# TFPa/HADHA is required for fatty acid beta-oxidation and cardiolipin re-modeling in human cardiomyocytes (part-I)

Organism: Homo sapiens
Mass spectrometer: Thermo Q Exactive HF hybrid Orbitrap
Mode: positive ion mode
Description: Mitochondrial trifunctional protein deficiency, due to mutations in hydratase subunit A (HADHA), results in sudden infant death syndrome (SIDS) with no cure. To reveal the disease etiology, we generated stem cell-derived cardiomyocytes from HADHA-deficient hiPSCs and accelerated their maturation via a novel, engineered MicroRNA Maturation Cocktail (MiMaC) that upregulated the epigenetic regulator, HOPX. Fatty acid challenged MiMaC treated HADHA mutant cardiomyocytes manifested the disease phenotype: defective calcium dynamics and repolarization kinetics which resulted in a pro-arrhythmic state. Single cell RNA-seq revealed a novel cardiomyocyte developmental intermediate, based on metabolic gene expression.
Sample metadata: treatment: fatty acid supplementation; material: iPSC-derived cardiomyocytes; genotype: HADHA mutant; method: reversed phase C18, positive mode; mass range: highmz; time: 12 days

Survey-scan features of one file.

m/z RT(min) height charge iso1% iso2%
1676.1056 5.13 6.8e5 1 111 77
1458.0500 5.13 5.2e5 1 72 29
1703.1308 5.13 4.2e5 1 99 68
1610.1046 5.13 4.1e5 1 93 -
1866.2601 5.13 4.0e5 1 100 45
1231.7645 5.13 3.7e5 1 57 20
1590.1753 5.13 3.6e5 - - -
1650.0683 5.13 2.2e5 1 137 -
1978.8862 5.13 1.9e5 - - -
1951.3154 5.13 1.7e5 1 101 -
1217.7864 5.13 1.7e5 - - -
1890.2530 5.13 1.5e5 1 119 -
1995.3783 5.13 1.5e5 - - -
1993.3730 5.13 1.4e5 - - -
1978.3508 5.13 1.4e5 - - -
1987.3678 5.13 1.3e5 - - -
1975.8830 5.13 1.3e5 - - -
1665.1184 5.13 1.3e5 - - -
1675.0829 5.13 1.2e5 - - -
1998.8852 5.13 1.2e5 - - -
1754.1502 5.13 1.2e5 - - -
1687.1304 5.13 1.2e5 1 92 -
1702.1159 5.13 1.1e5 - - -
1967.3693 5.13 1.1e5 - - -
1969.3830 5.13 1.0e5 - - -
1973.8839 5.13 9.9e4 - - -
1983.8687 5.13 8.4e4 - - -
1802.2233 5.13 7.6e4 - - -
1458.0563 5.15 2.6e5 1 143 57
1988.8791 5.15 1.0e5 1 80 -
1980.3652 5.15 9.7e4 - - -
1617.6025 5.15 4.6e4 - - -
1601.6157 5.15 4.3e4 - - -
1973.4025 5.16 8.7e4 - - -
1986.3916 5.16 8.1e4 2 165 -
1991.8798 5.16 7.9e4 - - -
1219.7898 5.16 4.5e4 - - -
1508.0693 5.17 6.6e5 - - -
1612.0893 5.17 4.9e5 - - -
1610.1684 5.17 2.5e5 1 70 -
1520.0956 5.17 2.1e5 - - -
1258.7922 5.17 1.9e5 1 38 -
1997.8759 5.17 9.5e4 - - -
1975.3912 5.17 9.3e4 - - -
1589.5998 5.17 9.2e4 - - -
1332.7800 5.17 8.7e4 2 94 -
1976.8775 5.17 8.5e4 1 106 -
1966.8816 5.17 8.4e4 - - -
1989.3739 5.17 8.3e4 - - -
1668.1000 5.17 7.5e4 - - -
1614.5956 5.17 6.8e4 - - -
1557.6107 5.17 6.8e4 - - -
1602.5762 5.17 6.4e4 - - -
1548.0959 5.18 3.9e5 1 113 -
1609.1400 5.18 3.7e5 - - -
1506.0540 5.18 3.0e5 - - -
1546.1178 5.18 2.6e5 - - -
1466.0581 5.18 1.7e5 - - -
1674.0787 5.18 1.5e5 - - -
1963.3774 5.18 1.2e5 1 111 -
1991.3709 5.18 1.2e5 - - -
1617.1496 5.18 1.2e5 - - -
1984.8814 5.18 1.2e5 1 92 -
1962.8883 5.18 1.1e5 1 84 -
1998.3766 5.18 1.0e5 - - -
1971.3788 5.18 9.1e4 - - -
1564.5954 5.18 8.4e4 - - -
1960.3748 5.18 8.1e4 - - -
1569.6095 5.18 8.1e4 1 26 -
1468.0755 5.18 8.0e4 - - -
1981.3816 5.18 7.9e4 - - -
1573.6040 5.18 7.8e4 - - -
1943.3701 5.18 7.2e4 - - -
1279.7834 5.18 1.2e5 1 86 -
1993.8795 5.18 1.1e5 1 85 -
1462.1227 5.18 1.0e5 - - -
1461.1474 5.19 2.9e5 - - -
1490.1432 5.19 2.3e5 - - -
1590.6106 5.19 6.4e4 1 138 -
1594.5936 5.19 6.1e4 - - -
1609.6053 5.19 5.4e4 - - -
1616.6029 5.19 4.8e4 - - -
1680.1256 5.20 1.6e5 - - -
1658.1443 5.21 6.5e5 - - -
1663.1145 5.21 3.5e5 1 99 82
1727.1223 5.21 3.4e5 1 114 -
1283.7947 5.21 3.3e5 1 82 36
1634.1586 5.21 2.7e5 - - -
1753.1409 5.21 2.6e5 1 89 95
1653.2068 5.21 2.6e5 - - -
1689.1327 5.21 1.8e5 1 127 82
1660.1608 5.21 1.8e5 1 65 -
1752.1254 5.21 1.4e5 - - -
1720.2235 5.21 6.6e4 - - -
1681.1265 5.22 6.3e5 1 79 -
1656.1140 5.22 5.5e5 1 111 -
1709.1925 5.22 2.8e5 1 104 -
1830.1808 5.22 2.2e5 1 92 65
1800.1319 5.22 2.1e5 1 100 60
1721.1385 5.22 1.8e5 1 90 -
